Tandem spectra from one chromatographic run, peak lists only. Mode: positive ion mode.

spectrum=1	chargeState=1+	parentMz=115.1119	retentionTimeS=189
#m/z	INTENSITY
80.9872	7
81.0008	8
90.9482	12
91.0582	100
93.0373	10
95.0166	8
96.9956	18
100.9780	5
108.9158	5

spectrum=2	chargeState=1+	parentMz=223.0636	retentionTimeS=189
#m/z	INTENSITY
63.9324	26
68.0826	23
136.8808	23
190.7716	22
209.0132	100

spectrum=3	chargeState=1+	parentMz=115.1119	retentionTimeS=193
#m/z	INTENSITY
81.0010	6
90.9483	23
91.0582	100
95.0167	10
96.9959	9
108.9588	8

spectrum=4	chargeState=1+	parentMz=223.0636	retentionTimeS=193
#m/z	INTENSITY
57.9837	19
63.0336	18
66.9318	18
209.0132	100

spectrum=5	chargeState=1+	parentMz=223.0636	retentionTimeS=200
#m/z	INTENSITY
54.5942	16
55.0804	16
60.1851	15
67.2254	15
72.3463	15
93.4945	14
98.5785	15
108.0105	15
134.4328	16
156.4982	15
173.5247	100
209.0133	70

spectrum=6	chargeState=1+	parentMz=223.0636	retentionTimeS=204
#m/z	INTENSITY
78.0419	80
91.0582	92
120.9864	77
220.0037	100

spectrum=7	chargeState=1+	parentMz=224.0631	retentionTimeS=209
#m/z	INTENSITY
60.9335	70
91.0583	64
95.9006	72
209.0130	100

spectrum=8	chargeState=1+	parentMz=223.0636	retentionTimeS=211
#m/z	INTENSITY
52.0237	17
91.0580	20
93.1220	14
100.9302	17
209.0135	100

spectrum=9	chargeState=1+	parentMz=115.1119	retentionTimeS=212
#m/z	INTENSITY
57.0510	6
90.9483	11
91.0582	100
95.0165	12
96.9958	6
103.8965	6

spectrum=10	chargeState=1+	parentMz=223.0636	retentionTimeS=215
#m/z	INTENSITY
51.8302	16
53.0174	15
54.0904	15
98.2182	15
111.4230	15
116.3708	15
173.5194	100
173.5286	32
201.4244	15
209.0137	59

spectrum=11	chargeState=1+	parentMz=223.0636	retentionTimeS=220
#m/z	INTENSITY
69.9628	20
94.0314	19
105.0924	21
122.8746	24
125.8576	23
209.0134	100

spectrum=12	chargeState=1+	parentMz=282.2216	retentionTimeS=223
#m/z	INTENSITY
55.9075	5
87.0380	5
134.0975	24
213.8987	5
282.2218	100

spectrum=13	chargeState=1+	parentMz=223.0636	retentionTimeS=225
#m/z	INTENSITY
54.0089	57
65.0180	57
78.0235	59
163.0917	60
209.0134	100
213.9900	59

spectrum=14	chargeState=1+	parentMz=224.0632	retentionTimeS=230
#m/z	INTENSITY
53.9775	85
69.9760	72
78.9686	78
167.9146	88
191.8473	86
209.0132	100

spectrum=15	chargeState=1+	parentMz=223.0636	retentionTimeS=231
#m/z	INTENSITY
75.9837	30
142.1829	30
150.8482	30
164.1800	45
167.9102	37
183.9440	25
209.0128	100

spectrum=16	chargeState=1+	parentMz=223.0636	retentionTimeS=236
#m/z	INTENSITY
52.0603	48
69.0225	44
106.9046	47
123.1100	50
137.8558	49
209.0129	100

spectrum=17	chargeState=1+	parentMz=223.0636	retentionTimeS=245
#m/z	INTENSITY
53.0007	55
53.9270	60
53.9472	63
118.1048	62
201.0157	68
209.0130	100
211.1392	64

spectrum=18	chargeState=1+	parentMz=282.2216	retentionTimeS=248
#m/z	INTENSITY
69.9244	6
73.0396	5
134.0966	39
163.2013	5
214.2354	5
232.9327	5
282.2218	100

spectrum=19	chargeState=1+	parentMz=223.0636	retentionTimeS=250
#m/z	INTENSITY
67.0883	55
79.0990	60
85.0036	59
86.1229	54
104.1362	64
106.0701	54
113.0738	52
209.0129	100
219.9399	61

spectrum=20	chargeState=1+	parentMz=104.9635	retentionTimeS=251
#m/z	INTENSITY
81.0010	15
90.9483	10
91.0582	100
93.0374	12
95.0163	25
95.0498	5
96.9960	17

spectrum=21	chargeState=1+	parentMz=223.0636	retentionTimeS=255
#m/z	INTENSITY
50.9246	57
149.0252	85
181.1232	73
209.0130	100

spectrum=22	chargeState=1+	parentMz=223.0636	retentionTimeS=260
#m/z	INTENSITY
54.9909	68
124.1019	57
136.9581	67
209.0136	100

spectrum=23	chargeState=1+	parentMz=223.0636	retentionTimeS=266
#m/z	INTENSITY
53.2726	8
54.6434	10
56.1285	7
56.8641	9
57.4167	8
60.4973	9
61.6849	8
65.3431	9
82.1122	8
98.2541	8
115.3360	9
170.4280	9
173.5239	100
187.5490	9
209.0127	12
217.7110	9

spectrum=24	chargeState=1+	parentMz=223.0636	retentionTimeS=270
#m/z	INTENSITY
65.3896	37
78.5687	28
102.1173	30
105.5578	32
108.6386	30
173.5251	100
199.5028	35
209.0132	45

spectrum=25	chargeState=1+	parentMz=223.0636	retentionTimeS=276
#m/z	INTENSITY
63.0631	82
125.9015	100
165.0877	99
208.9735	83
209.0128	79

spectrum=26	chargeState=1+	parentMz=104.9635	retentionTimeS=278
#m/z	INTENSITY
81.0010	17
90.9484	7
91.0576	100
93.0371	11
95.0167	22
95.0498	7
96.9960	28

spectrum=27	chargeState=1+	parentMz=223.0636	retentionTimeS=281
#m/z	INTENSITY
95.0443	53
109.0863	57
155.9627	50
201.2115	49
209.0127	100

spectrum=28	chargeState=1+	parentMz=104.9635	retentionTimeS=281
#m/z	INTENSITY
81.0010	17
91.0576	100
93.0374	5
95.0161	28
95.0497	5
96.9954	21
103.0551	4

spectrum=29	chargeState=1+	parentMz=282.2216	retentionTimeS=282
#m/z	INTENSITY
64.0925	5
67.0036	5
77.9943	6
134.0966	40
136.8277	6
210.1291	6
211.1370	7
232.2071	6
251.1794	6
282.2217	100

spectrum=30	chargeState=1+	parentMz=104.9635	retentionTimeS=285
#m/z	INTENSITY
81.0009	18
91.0575	100
93.0373	5
95.0167	20
95.0499	23
96.9955	23
103.0549	4

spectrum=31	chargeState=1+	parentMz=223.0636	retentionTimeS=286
#m/z	INTENSITY
51.5315	10
57.7646	10
58.3514	11
59.1669	10
93.1915	10
173.5248	100
195.3245	11
209.0126	15

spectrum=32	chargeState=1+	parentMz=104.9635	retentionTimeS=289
#m/z	INTENSITY
81.0010	16
91.0582	100
95.0167	19
95.0499	12
96.9960	18

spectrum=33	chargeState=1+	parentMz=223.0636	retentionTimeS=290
#m/z	INTENSITY
50.9978	86
61.0870	86
66.9966	95
87.0162	97
120.0364	90
209.1825	100

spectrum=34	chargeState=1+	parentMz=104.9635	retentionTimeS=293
#m/z	INTENSITY
81.0007	10
90.9484	7
91.0576	100
95.0161	24
95.0498	11
96.9955	22

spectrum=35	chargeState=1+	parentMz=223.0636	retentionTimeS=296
#m/z	INTENSITY
50.0029	86
84.9442	82
86.9547	82
100.0865	86
104.8505	94
131.0390	92
209.0128	100

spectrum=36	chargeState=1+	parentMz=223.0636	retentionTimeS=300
#m/z	INTENSITY
50.1996	8
58.4531	9
71.5096	9
83.4789	8
85.6344	9
106.2240	10
121.4681	9
121.6399	9
122.0658	9
152.7262	9
162.5589	10
163.3211	11
173.5244	100
187.0011	10
195.4420	9
209.0124	12

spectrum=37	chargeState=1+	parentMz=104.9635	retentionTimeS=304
#m/z	INTENSITY
81.0009	13
91.0582	100
93.0375	14
95.0168	17
95.0497	5
96.9959	17

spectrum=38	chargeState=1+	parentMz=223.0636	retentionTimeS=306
#m/z	INTENSITY
84.0355	66
96.0216	71
124.9919	71
149.0240	100
173.9926	70

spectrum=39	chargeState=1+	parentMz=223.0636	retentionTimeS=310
#m/z	INTENSITY
84.8696	54
95.8611	71
109.9155	65
202.7939	53
209.0131	100

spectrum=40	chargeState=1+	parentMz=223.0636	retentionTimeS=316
#m/z	INTENSITY
59.0114	70
63.0820	71
84.9601	81
113.8683	70
132.8545	69
155.9708	78
209.0129	100

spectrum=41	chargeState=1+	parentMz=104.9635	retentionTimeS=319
#m/z	INTENSITY
81.0009	22
90.9483	4
91.0582	100
95.0167	25
95.0500	6
96.9960	20

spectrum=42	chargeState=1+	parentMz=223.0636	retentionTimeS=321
#m/z	INTENSITY
50.1683	18
52.2318	15
52.7952	13
54.9318	16
59.7660	16
65.8363	14
67.1049	18
93.4968	15
119.8138	16
141.3378	14
145.4016	17
168.5267	15
173.5200	100

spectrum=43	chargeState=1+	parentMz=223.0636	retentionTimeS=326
#m/z	INTENSITY
94.8962	89
127.0435	86
172.9942	80
190.0062	100

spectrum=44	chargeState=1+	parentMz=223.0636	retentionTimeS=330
#m/z	INTENSITY
60.0185	82
60.0580	93
113.0123	79
133.9512	85
135.8958	94
149.0962	83
155.0931	100
182.7756	81

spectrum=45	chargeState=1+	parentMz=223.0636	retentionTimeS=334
#m/z	INTENSITY
64.2148	7
65.5549	8
135.0581	7
136.3242	9
156.5316	8
173.5204	100
173.5300	14
194.0967	8
209.0129	10

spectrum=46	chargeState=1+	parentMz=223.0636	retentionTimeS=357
#m/z	INTENSITY
54.0396	65
54.9929	64
73.0857	82
84.9603	91
149.0244	100
150.8727	70

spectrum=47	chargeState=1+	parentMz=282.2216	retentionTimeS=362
#m/z	INTENSITY
134.0967	35
141.0274	5
211.1376	7
222.2508	5
240.2462	5
279.9844	5
282.2218	100

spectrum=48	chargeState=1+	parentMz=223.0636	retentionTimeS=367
#m/z	INTENSITY
51.3597	7
72.7296	9
74.9511	8
77.6236	8
84.9603	12
115.7941	9
118.3032	9
125.3812	8
166.2916	8
173.5240	100
182.9799	10

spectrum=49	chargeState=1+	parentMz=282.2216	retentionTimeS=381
#m/z	INTENSITY
62.0215	7
114.9622	10
124.0985	6
134.0966	49
153.8844	6
175.7934	6
211.1370	10
282.2215	100

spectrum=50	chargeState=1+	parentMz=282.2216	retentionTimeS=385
#m/z	INTENSITY
70.9258	6
78.9770	6
104.0249	5
131.8584	5
134.0966	37
163.1308	5
211.1374	6
282.2218	100

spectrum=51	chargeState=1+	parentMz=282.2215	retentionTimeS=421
#m/z	INTENSITY
62.9740	6
114.9621	9
134.0976	42
211.1367	13
282.2216	100

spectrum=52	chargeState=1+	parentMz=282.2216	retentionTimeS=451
#m/z	INTENSITY
93.8877	5
114.9622	5
134.0966	47
211.1373	6
282.2218	100

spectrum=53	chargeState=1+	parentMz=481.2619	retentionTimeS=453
#m/z	INTENSITY
50.9179	1
50.9772	1
66.0069	2
72.9412	1
111.0597	1
146.8605	2
186.1176	1
197.8154	2
222.1712	1
253.9728	1
262.8610	1
481.2623	100

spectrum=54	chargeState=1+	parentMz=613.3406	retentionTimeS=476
#m/z	INTENSITY
63.9546	3
164.9585	4
194.1974	5
508.2874	4
524.3872	5
613.3419	100

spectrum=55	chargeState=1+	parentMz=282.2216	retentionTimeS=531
#m/z	INTENSITY
125.9197	5
134.0966	52
146.1120	5
156.1550	5
189.8024	5
198.1629	5
211.1366	11
254.2886	6
282.2218	100

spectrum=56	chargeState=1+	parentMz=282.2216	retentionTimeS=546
#m/z	INTENSITY
60.9795	5
84.9605	28
97.8523	5
114.9623	5
120.0647	4
134.0975	41
147.9384	5
165.1179	5
177.1326	5
211.1366	9
227.0291	6
256.2601	5
282.2214	100

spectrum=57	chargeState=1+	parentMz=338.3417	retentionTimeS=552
#m/z	INTENSITY
261.0812	4
279.0906	100
293.1098	5
297.1012	35

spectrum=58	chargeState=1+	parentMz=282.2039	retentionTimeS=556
#m/z	INTENSITY
134.0966	14
250.1779	100
251.1826	6

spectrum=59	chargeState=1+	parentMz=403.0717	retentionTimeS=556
#m/z	INTENSITY
82.1128	20
90.9774	43
122.8550	21
162.2108	18
166.9206	19
257.3050	21
267.0842	20
267.0991	100
299.2787	25
368.4195	23
385.4488	22

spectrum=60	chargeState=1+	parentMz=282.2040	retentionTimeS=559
#m/z	INTENSITY
134.0916	5
134.0965	24
211.1371	6
250.1779	100
251.1825	5

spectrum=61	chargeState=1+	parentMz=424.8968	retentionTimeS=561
#m/z	INTENSITY
90.9775	100
136.9092	8
220.9348	66

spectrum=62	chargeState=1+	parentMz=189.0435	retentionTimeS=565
#m/z	INTENSITY
84.9599	100
105.0708	7
122.9852	6
150.8213	6
166.0028	6
184.8687	7

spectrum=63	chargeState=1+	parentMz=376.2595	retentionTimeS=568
#m/z	INTENSITY
209.1284	18
213.0514	2
232.9299	2
247.9624	2
275.1771	7
292.2022	22
293.1867	23
302.1864	41
376.2597	100

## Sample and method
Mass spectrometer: Thermo Fusion
Run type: standard
Material: metabolite standards
Project: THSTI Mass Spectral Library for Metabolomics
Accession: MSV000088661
